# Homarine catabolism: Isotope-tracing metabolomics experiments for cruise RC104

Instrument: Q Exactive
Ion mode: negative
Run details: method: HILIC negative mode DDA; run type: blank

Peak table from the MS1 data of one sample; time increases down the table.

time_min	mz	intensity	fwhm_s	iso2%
0.08	82.9528	7.8e5	28	-
0.08	84.9499	3.0e5	26	-
0.08	85.9983	2.0e5	14	-
0.17	61.0007	1.1e5	9	-
0.23	61.0004	1.4e5	18	-
0.34	214.0809	1.5e5	16	-
0.43	61.0007	1.3e5	7	-
0.45	61.9870	8.1e5	20	-
0.48	107.0350	3.6e5	7	-
0.58	214.0808	1.4e5	13	-
0.61	61.0005	1.3e5	11	-
0.65	109.0394	2.2e5	15	-
0.65	107.0350	2.1e5	7	-
0.68	214.0809	1.4e5	21	-
0.70	61.0007	1.2e5	8	-
0.78	61.9870	7.0e5	5	-
0.92	61.9953	1.5e6	5	-
0.94	84.9499	1.2e5	75	-
0.96	61.9870	7.9e5	11	-
0.98	100.9843	2.0e5	223	-
1.01	83.0237	4.1e5	7	-
1.01	162.9591	1.8e5	100	-
1.03	106.0398	1.5e6	7	-
1.03	107.0350	3.7e5	7	-
1.03	109.0394	2.7e5	7	-
1.03	82.0397	1.5e5	7	-
1.03	145.0508	1.2e5	7	-
1.06	214.0808	1.6e5	12	-
1.09	228.9313	1.5e5	80	-
1.13	61.0005	1.4e5	20	-
1.18	188.9385	1.5e5	98	-
1.27	61.9870	6.8e5	6	-
1.29	61.0007	1.2e5	11	-
1.31	91.0288	1.7e5	20	-
1.35	132.0555	1.6e5	16	-
1.35	61.0004	1.2e5	7	-
1.35	61.1149	1.1e5	7	-
1.38	351.0445	1.5e5	15	-
1.38	214.0809	1.5e5	25	-
1.40	301.0478	1.8e5	14	-
1.45	236.0957	1.7e5	12	-
1.47	237.0351	1.5e5	11	-
1.49	61.9953	1.5e6	5	-
1.52	199.1696	1.4e5	15	-
1.54	223.0193	4.8e5	12	-
1.58	61.9870	6.0e5	10	-
1.58	61.0007	1.3e5	18	-
1.63	449.2024	4.2e5	19	4
1.63	171.1381	1.2e5	16	-
1.67	157.1224	3.7e5	14	-
1.77	143.1066	2.2e5	21	-
1.79	319.1395	1.7e5	13	-
1.81	106.0398	1.3e6	15	-
1.81	83.0238	3.5e5	15	-
1.81	107.0350	2.6e5	22	-
1.81	92.0241	1.1e5	14	-
1.86	214.0807	1.3e5	16	-
1.88	61.9870	8.6e5	16	-
1.88	61.0007	1.2e5	11	-
1.95	129.0909	1.2e5	20	-
1.99	207.0115	1.7e6	23	5
1.99	185.0269	6.9e5	22	4
1.99	213.9631	2.0e5	28	11
2.04	214.0808	1.2e5	12	-
2.08	117.9274	1.7e5	54	-
2.10	227.0920	1.1e5	21	-
2.12	116.9273	1.5e6	59	-
2.17	61.9870	5.9e5	9	-
2.19	61.0005	1.4e5	21	-
2.24	61.9953	1.6e6	5	-
2.26	149.0597	1.2e5	10	-
2.28	115.0752	1.3e6	9	-
2.28	91.0208	4.6e5	19	-
2.28	214.0809	1.3e5	16	-
2.28	61.0007	1.3e5	12	-
2.30	62.9960	1.6e6	17	-
2.30	179.0375	1.2e5	14	-
2.32	192.0328	1.4e5	11	-
2.34	171.0112	4.2e5	13	-
2.39	139.0059	1.9e5	7	-
2.39	245.1026	1.7e5	6	-
2.39	157.0860	1.3e5	6	-
2.39	131.0702	1.3e5	7	-
2.41	233.1025	2.0e6	6	-
2.41	61.9951	1.7e6	13	-
2.41	207.1020	1.8e5	6	-
2.41	208.1098	1.7e5	6	-
2.43	61.9870	4.6e6	5	-
2.43	107.0350	3.8e5	11	-
2.43	101.0595	3.0e5	11	-
2.43	82.0397	1.4e5	25	-
2.43	145.0509	1.1e5	14	-
2.48	61.9951	1.5e6	6	-
2.48	106.0398	1.2e6	25	1
2.48	61.9868	6.7e5	10	-
2.48	109.0394	2.5e5	25	-
2.48	132.0555	1.6e5	20	-
2.48	91.0288	1.6e5	25	-
2.50	194.9050	1.3e5	28	-
2.52	61.0005	1.3e5	10	-
